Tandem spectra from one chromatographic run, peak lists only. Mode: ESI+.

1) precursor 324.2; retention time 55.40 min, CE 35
{"masses": [268.2],
 "heights": [1.00]}

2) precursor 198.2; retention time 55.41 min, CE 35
{"masses": [97.0,107.1,83.0,92.9,95.0,69.0,162.1,163.2,85.1,99.9,156.5,135.0,85.9,111.1,180.3,70.8,80.8,109.0,177.2,169.9,139.1,181.2],
 "heights": [1.00,0.45,0.36,0.32,0.32,0.31,0.28,0.27,0.25,0.24,0.23,0.20,0.19,0.17,0.15,0.13,0.13,0.12,0.10,0.09,0.06,0.06]}

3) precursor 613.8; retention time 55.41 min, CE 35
{"masses": [396.0,613.4,574.3,455.4],
 "heights": [1.00,0.46,0.42,0.17]}

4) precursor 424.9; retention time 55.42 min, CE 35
{"masses": [407.3,241.2,367.0,284.4,296.2,381.2,424.8,406.3,280.3,416.0,404.3,259.3,364.3,364.9,267.4,297.0,215.3,330.2,275.2,383.3,295.3,338.4],
 "heights": [1.00,0.81,0.73,0.70,0.68,0.64,0.63,0.58,0.51,0.43,0.38,0.36,0.33,0.31,0.31,0.27,0.27,0.26,0.23,0.23,0.21,0.18]}

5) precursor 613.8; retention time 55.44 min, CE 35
{"masses": [509.4,175.3,596.4,473.2,569.6,595.5,340.9,397.2],
 "heights": [1.00,0.74,0.54,0.39,0.23,0.17,0.17,0.12]}

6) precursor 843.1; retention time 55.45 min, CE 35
{"masses": [365.4,825.3,279.6,744.7],
 "heights": [1.00,0.74,0.61,0.41]}

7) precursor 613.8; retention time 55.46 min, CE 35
{"masses": [569.6,575.1,613.6,527.6,476.3,220.7,324.0],
 "heights": [1.00,0.62,0.59,0.56,0.50,0.48,0.22]}

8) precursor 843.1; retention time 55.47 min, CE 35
{"masses": [813.7,424.9,797.1,825.9,798.4],
 "heights": [1.00,0.42,0.38,0.29,0.20]}

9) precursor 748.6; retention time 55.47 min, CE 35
{"masses": [503.9,713.0,686.3,729.6,720.7,577.7,653.8,469.5,702.1],
 "heights": [1.00,0.79,0.70,0.58,0.51,0.51,0.37,0.31,0.26]}

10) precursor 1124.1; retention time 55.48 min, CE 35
{"masses": [485.8,892.0,777.7,596.4],
 "heights": [1.00,0.72,0.35,0.22]}

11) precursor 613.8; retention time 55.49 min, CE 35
{"masses": [415.2,579.2,501.2,446.5,307.4,356.0],
 "heights": [1.00,0.91,0.89,0.79,0.68,0.31]}

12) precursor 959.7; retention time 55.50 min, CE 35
{"masses": [912.9,851.9,373.3],
 "heights": [1.00,0.78,0.67]}

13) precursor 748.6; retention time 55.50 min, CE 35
{"masses": [475.3,730.8],
 "heights": [1.00,0.09]}

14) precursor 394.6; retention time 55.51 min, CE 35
{"masses": [377.3,352.2,271.3,288.9,283.3,307.5,379.5,359.3,341.2],
 "heights": [1.00,0.95,0.64,0.64,0.43,0.26,0.17,0.14,0.12]}

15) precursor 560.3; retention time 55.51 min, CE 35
{"masses": [552.0,542.5,309.2,526.4,270.0,199.1,479.1,486.8,513.7,525.0,311.1,515.7,373.4],
 "heights": [1.00,0.92,0.54,0.25,0.24,0.21,0.20,0.19,0.15,0.14,0.14,0.11,0.07]}

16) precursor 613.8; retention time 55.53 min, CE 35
{"masses": [596.1,573.0,397.2,353.3,553.7,597.0,451.6,376.1,371.3,556.6,448.1,595.1,517.5,190.7],
 "heights": [1.00,0.89,0.52,0.34,0.33,0.29,0.28,0.27,0.26,0.24,0.20,0.19,0.14,0.13]}

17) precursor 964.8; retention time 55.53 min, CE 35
{"masses": [863.3,964.5,694.2],
 "heights": [1.00,0.64,0.59]}

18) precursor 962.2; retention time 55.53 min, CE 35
{"masses": [917.2,962.3,640.8,930.1,836.4,941.0,608.7,958.2],
 "heights": [1.00,0.25,0.23,0.22,0.20,0.18,0.14,0.12]}

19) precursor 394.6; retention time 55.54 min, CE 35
{"masses": [377.2,337.4,161.2,138.4,319.2,378.4,147.0,304.3,292.2,287.3,375.9,353.1,299.0,317.5,341.2,134.9,225.2,219.1,221.2,288.3,359.2],
 "heights": [1.00,0.97,0.58,0.58,0.57,0.54,0.49,0.45,0.41,0.41,0.38,0.37,0.37,0.32,0.32,0.30,0.29,0.26,0.22,0.20,0.16]}

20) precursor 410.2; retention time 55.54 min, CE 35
{"masses": [392.2,393.5,391.5,364.2,312.4],
 "heights": [1.00,0.92,0.42,0.29,0.23]}

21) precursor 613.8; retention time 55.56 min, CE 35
{"masses": [565.5,309.2,555.1,358.0],
 "heights": [1.00,1.00,0.55,0.47]}

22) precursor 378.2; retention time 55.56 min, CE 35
{"masses": [361.1,360.1,289.3,288.7,216.9,169.2,131.2,195.4,155.1,297.1,333.2,160.9,343.3,329.4,336.3,144.9,142.0,369.5,309.3],
 "heights": [1.00,0.35,0.33,0.30,0.22,0.17,0.14,0.14,0.14,0.14,0.13,0.13,0.12,0.11,0.11,0.08,0.08,0.07,0.06]}

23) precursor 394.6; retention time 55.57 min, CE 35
{"masses": [377.1,342.3,345.1,376.2,335.4,332.5,184.9,353.1,359.2,364.9,245.0],
 "heights": [1.00,0.88,0.62,0.51,0.39,0.34,0.30,0.27,0.23,0.14,0.12]}

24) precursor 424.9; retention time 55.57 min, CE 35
{"masses": [386.4,275.2,380.3,281.3,395.3],
 "heights": [1.00,0.92,0.29,0.19,0.16]}

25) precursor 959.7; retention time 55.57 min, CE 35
{"masses": [915.6,824.0,914.4],
 "heights": [1.00,0.87,0.55]}

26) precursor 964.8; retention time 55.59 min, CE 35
{"masses": [947.1],
 "heights": [1.00]}

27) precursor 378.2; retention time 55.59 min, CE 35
{"masses": [329.1,361.2,343.1,276.1,288.9,359.1,201.4,360.3,363.2,156.9,350.4,291.3,274.9,151.1,241.2,153.1,165.0,254.9,217.1,182.8,247.1],
 "heights": [1.00,0.94,0.58,0.46,0.29,0.29,0.27,0.22,0.20,0.20,0.18,0.18,0.15,0.14,0.14,0.10,0.10,0.08,0.08,0.07,0.06]}

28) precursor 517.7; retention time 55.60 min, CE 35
{"masses": [138.1,483.2,419.1,400.9,499.7,518.0],
 "heights": [1.00,1.00,0.97,0.85,0.35,0.26]}

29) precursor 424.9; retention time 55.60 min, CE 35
{"masses": [407.3,406.2,222.2,393.1,381.1,361.0,331.5,132.9,324.9,199.1,380.3,384.2,378.0,390.2,375.2,415.9,291.3],
 "heights": [1.00,0.96,0.43,0.39,0.38,0.36,0.34,0.30,0.25,0.22,0.19,0.18,0.14,0.13,0.08,0.06,0.05]}

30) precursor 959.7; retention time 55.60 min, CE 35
{"masses": [917.1,768.2,871.8],
 "heights": [1.00,0.97,0.92]}

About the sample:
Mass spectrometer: LTQ-FT (Thermo Fisher Scientific)
This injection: blank injection
Project: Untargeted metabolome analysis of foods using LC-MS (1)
